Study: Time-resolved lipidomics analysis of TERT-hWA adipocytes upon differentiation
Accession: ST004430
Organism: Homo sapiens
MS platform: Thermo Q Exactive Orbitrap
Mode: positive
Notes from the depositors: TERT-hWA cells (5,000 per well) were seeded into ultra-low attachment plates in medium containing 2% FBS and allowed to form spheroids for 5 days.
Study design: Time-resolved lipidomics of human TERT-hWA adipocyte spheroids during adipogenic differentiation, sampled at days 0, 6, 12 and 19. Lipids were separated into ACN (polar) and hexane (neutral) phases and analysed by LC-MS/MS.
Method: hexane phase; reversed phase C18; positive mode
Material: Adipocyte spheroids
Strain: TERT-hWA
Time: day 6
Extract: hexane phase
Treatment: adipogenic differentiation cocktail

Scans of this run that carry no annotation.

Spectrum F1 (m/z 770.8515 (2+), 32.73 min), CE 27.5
>25% | 226.952, 362.927
5-25% | 158.964, 430.915, 294.939

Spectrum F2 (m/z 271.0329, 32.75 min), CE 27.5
>25% | 135.003, 66.003, 66.005, 159.021, 97.008
5-25% | 171.063, 57.071, 254.114, 74.980, 118.990, 157.803, 91.109

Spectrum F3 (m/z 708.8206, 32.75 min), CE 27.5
>25% | 300.896, 232.908, 368.883
5-25% | 436.871, 97.007, 226.952, 232.897, 90.977, 158.964
<5% | 112.941, 520.285, 164.921

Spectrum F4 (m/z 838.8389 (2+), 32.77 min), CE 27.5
>25% | 226.952, 362.927, 430.914
5-25% | 294.939, 158.964
<5% | 498.903

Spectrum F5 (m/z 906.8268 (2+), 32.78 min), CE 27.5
>25% | 226.952, 362.927, 430.915
5-25% | 158.964, 294.939, 498.902
<5% | 566.889

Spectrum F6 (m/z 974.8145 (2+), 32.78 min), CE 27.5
>25% | 226.952, 362.927, 430.915
5-25% | 498.902, 294.939, 158.964, 566.890

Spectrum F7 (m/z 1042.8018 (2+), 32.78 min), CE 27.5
>25% | 226.952, 430.915, 362.927
5-25% | 498.902, 294.939, 158.964, 566.889, 702.866, 634.878
<5% | 770.852

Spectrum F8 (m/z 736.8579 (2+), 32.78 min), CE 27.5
>25% | 226.952, 362.927, 430.914
5-25% | 158.964, 294.940, 498.901

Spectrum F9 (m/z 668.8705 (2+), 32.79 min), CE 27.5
>25% | 226.952, 158.964, 362.927
5-25% | 430.915, 294.939, 97.009, 97.005

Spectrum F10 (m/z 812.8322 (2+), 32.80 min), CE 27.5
>25% | 226.952, 430.914, 242.926, 362.927, 158.965
5-25% | 378.902, 174.938, 498.902, 294.940, 228.786, 634.877, 446.891, 566.890, 757.756, 971.514, 569.500
<5% | 273.175, 238.211, 957.495, 308.960, 199.017, 339.513

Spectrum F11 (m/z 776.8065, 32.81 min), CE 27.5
>25% | 300.896, 368.884, 436.871, 232.908
5-25% | 226.952, 90.977, 158.964, 97.007, 758.149, 589.030, 561.024, 560.501, 151.811, 520.153
<5% | 452.891, 133.827, 653.380, 412.296, 242.926, 183.908, 133.086, 168.104

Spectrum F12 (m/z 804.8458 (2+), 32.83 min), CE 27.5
>25% | 226.952, 362.927, 430.915, 158.964
5-25% | 498.902, 566.892, 294.939

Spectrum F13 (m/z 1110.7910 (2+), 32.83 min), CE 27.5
>25% | 430.915, 226.952, 362.927
5-25% | 498.902, 566.890, 294.940, 158.964, 634.877, 702.865

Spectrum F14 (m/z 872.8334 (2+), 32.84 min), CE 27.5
>25% | 226.952, 430.914, 362.927, 158.964
5-25% | 498.902, 566.889, 294.940, 228.841, 702.865, 634.878
<5% | 1292.497, 621.156

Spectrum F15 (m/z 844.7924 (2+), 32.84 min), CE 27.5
>25% | 436.871, 368.884, 300.896, 504.859, 226.952
5-25% | 158.964, 572.846, 232.908, 242.926, 714.779, 442.872, 782.764
<5% | 232.897

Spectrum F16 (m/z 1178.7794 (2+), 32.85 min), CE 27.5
>25% | 430.915, 362.927, 226.952, 498.902
5-25% | 566.891, 294.940, 702.866, 634.878, 770.855

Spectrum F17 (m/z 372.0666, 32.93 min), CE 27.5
>25% | 97.008, 90.977, 103.040, 98.985, 174.992, 143.841, 74.097, 180.194, 84.867, 348.995, 116.948, 369.887, 174.877

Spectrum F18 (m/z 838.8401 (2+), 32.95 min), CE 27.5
>25% | 226.952, 362.927
5-25% | 430.915, 294.940, 158.964, 430.853, 362.866

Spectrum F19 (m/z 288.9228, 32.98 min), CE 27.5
>25% | 90.977
5-25% | 220.935, 97.008

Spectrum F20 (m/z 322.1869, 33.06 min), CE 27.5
>25% | 66.088, 66.090, 97.008, 180.895, 157.050
5-25% | 187.096, 164.921, 254.814, 316.092, 148.947, 181.983, 117.960

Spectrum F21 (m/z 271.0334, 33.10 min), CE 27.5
>25% | 135.003, 97.006, 164.921, 159.021, 228.924, 154.891
5-25% | 121.850, 145.874, 196.002, 119.094, 169.842, 127.166

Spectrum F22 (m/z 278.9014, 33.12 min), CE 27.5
>25% | 164.921, 149.024
5-25% | 80.949, 209.081, 57.071, 191.071, 97.008
<5% | 158.913

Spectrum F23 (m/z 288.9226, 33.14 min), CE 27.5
>25% | 90.977
5-25% | 220.935, 65.993
<5% | 97.007

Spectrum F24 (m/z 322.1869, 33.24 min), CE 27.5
>25% | 180.895, 97.006, 187.096, 157.050, 277.190, 275.288
5-25% | 178.828, 233.048, 97.009

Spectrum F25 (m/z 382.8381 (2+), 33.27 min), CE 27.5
>25% | 164.921
5-25% | 284.870, 66.001, 97.007, 66.003, 142.939

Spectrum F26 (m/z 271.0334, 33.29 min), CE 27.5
>25% | 66.003, 97.008
5-25% | 135.003, 66.001, 164.921, 162.820, 113.081, 98.945, 64.058

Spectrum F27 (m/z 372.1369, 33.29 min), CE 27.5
>25% | 174.993, 90.977, 97.006, 98.985, 97.009, 274.725, 251.000, 302.249, 179.784, 291.101, 294.745, 159.042, 295.067, 166.802, 327.876, 219.197
5-25% | 258.315, 87.952, 177.054

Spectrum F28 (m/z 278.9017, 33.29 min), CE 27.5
>25% | 164.921, 149.024, 80.949
5-25% | 66.090, 57.071, 209.081, 191.070, 97.008, 66.088, 158.913, 219.057

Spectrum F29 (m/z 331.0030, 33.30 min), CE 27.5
>25% | 98.985
5-25% | 302.869, 159.042, 80.949, 97.006, 176.990, 174.993, 165.044, 244.187
<5% | 97.009, 214.189

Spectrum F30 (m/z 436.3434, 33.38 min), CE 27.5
>25% | 232.908, 368.823, 164.921, 300.895
5-25% | 318.845, 360.892, 300.836, 220.935, 90.977, 97.009, 149.024, 97.006
<5% | 347.669, 87.001, 336.854, 236.790, 200.805

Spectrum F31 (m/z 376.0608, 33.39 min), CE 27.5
>25% | 97.008, 164.921
5-25% | 98.985, 100.033, 270.054, 134.038, 108.975

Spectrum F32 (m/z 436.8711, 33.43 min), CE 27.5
>25% | 232.908, 164.921, 368.823
5-25% | 318.846, 360.893, 300.896, 97.006, 90.977, 300.835, 356.799, 220.934, 433.858, 212.238
<5% | 266.310, 395.230, 425.020, 157.948, 121.936, 337.846, 151.199

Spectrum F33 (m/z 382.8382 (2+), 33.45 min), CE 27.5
>25% | 164.921
5-25% | 284.870, 66.408, 66.406, 97.008, 142.939

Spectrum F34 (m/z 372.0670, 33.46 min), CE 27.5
>25% | 65.996, 97.007
5-25% | 174.993, 65.994, 327.078, 98.985, 251.001, 90.977, 139.905, 200.884, 203.121, 229.735, 69.081

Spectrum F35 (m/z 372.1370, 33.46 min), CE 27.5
>25% | 98.985, 327.079, 90.977, 97.007, 174.993, 354.195, 194.165, 164.921, 98.126, 63.069, 350.774
5-25% | 186.236, 195.106

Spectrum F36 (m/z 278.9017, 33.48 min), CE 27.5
>25% | 164.921, 149.024, 80.949, 66.045
5-25% | 57.071, 209.081, 191.071, 180.895, 97.006, 167.034, 219.057, 158.913
<5% | 258.954

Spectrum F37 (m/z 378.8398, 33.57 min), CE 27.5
>25% | 164.921, 66.027
5-25% | 97.008, 66.025, 310.851, 132.032, 230.942, 140.875, 91.121, 153.016

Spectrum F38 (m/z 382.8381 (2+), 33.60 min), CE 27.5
>25% | 164.921, 284.870
5-25% | 66.407, 66.409
<5% | 142.939

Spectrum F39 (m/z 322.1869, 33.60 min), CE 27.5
>25% | 66.014, 66.012, 187.097, 97.009, 97.006, 157.050, 180.895
5-25% | 115.076, 274.973, 224.258, 82.897, 94.093

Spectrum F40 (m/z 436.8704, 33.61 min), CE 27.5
>25% | 232.908, 368.823, 164.921, 360.893, 318.846
5-25% | 97.007, 300.835, 300.896, 90.977, 356.801, 395.742, 220.935, 193.221, 177.953, 231.863

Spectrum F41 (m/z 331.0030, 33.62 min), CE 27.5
>25% | 98.985
5-25% | 159.042, 97.007, 302.868, 80.949, 174.992
<5% | 50.011, 91.026

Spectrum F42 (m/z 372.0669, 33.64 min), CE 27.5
>25% | 98.985, 97.007, 327.078, 174.992, 90.977, 238.800, 367.729, 251.000, 246.017, 83.915
5-25% | 159.932, 141.828

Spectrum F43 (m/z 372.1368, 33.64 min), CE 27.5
>25% | 65.905, 97.007
5-25% | 98.985, 174.993, 65.903, 90.977, 327.079, 178.192, 332.039, 88.078, 52.970

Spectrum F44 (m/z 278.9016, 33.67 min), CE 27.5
>25% | 149.024, 164.921, 80.949
5-25% | 209.081, 57.071, 191.071, 97.007, 90.977
<5% | 219.057, 158.913

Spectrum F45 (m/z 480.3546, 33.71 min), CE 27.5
>25% | 97.006, 164.921, 424.751, 425.500, 375.109

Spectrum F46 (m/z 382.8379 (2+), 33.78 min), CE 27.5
>25% | 164.921
5-25% | 284.870, 66.169, 142.939
<5% | 66.167

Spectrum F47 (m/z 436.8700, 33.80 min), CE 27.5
>25% | 232.908, 368.823, 164.921, 318.846
5-25% | 360.893, 97.007, 300.896, 300.835, 356.801, 341.861, 428.879, 122.069, 338.912, 169.833, 284.839, 83.118, 66.919

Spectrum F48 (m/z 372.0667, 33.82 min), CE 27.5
>25% | 66.001, 66.003, 98.985, 327.078, 97.009, 97.006, 174.992
5-25% | 357.247, 183.070, 181.885, 181.159, 91.046, 203.093, 88.079, 203.142

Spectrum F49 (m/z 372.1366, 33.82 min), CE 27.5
>25% | 65.997, 65.995, 98.985, 327.079, 97.006, 174.993, 97.009, 251.001
5-25% | 90.977, 321.244, 231.201, 310.041, 53.946, 84.069, 80.948, 59.967, 84.871

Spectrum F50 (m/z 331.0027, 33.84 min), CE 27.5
>25% | 98.985
5-25% | 159.042, 302.868, 97.006, 176.990, 97.009, 80.949, 81.968, 174.992, 272.813, 113.063, 98.943, 210.878
<5% | 252.099, 71.099

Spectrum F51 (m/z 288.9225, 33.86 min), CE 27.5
>25% | 90.977
5-25% | 220.935

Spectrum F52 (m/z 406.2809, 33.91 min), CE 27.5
>25% | 164.921, 97.008, 142.939
5-25% | 185.081, 166.917, 97.005, 284.870, 227.809, 248.264, 163.064, 365.398, 100.103, 98.028, 81.937, 75.900

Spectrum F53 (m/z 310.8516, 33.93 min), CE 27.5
>25% | 164.921
5-25% | 97.009, 97.006

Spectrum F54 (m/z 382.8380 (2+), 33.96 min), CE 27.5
>25% | 164.921, 284.870
5-25% | 66.188, 97.008

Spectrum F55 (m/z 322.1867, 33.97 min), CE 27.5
>25% | 97.007, 187.097, 180.895, 97.009, 157.050, 230.957, 71.094, 116.925, 130.962, 126.070

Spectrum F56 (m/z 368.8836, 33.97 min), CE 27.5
>25% | 164.921, 232.908, 360.893, 318.846, 65.943, 327.079, 300.835
5-25% | 306.279, 97.009, 341.862, 90.977
<5% | 97.005, 336.856

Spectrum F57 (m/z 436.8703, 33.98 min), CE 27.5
>25% | 232.908, 164.921, 368.823, 318.846, 360.893, 300.897
5-25% | 300.835, 356.800, 90.977, 97.006, 296.863, 341.862, 266.904, 183.135, 300.911, 167.866, 56.950
<5% | 56.085

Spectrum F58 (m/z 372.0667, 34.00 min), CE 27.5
>25% | 66.003, 98.985, 97.008
5-25% | 174.993, 327.079, 164.921, 102.859, 318.159, 369.149, 223.745, 169.133, 251.000, 181.019, 217.875, 344.710, 258.088, 330.703

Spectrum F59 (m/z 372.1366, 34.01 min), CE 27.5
>25% | 65.996, 65.998, 97.008, 98.985, 327.078, 90.977, 174.993
5-25% | 161.883, 237.026, 56.992, 227.194, 83.083, 116.864

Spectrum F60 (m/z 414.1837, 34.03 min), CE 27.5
>25% | 97.008, 164.921, 90.977, 278.902, 80.949, 220.935
5-25% | 372.273, 369.126, 327.079, 87.091, 173.115, 334.817, 263.892, 316.036, 71.885
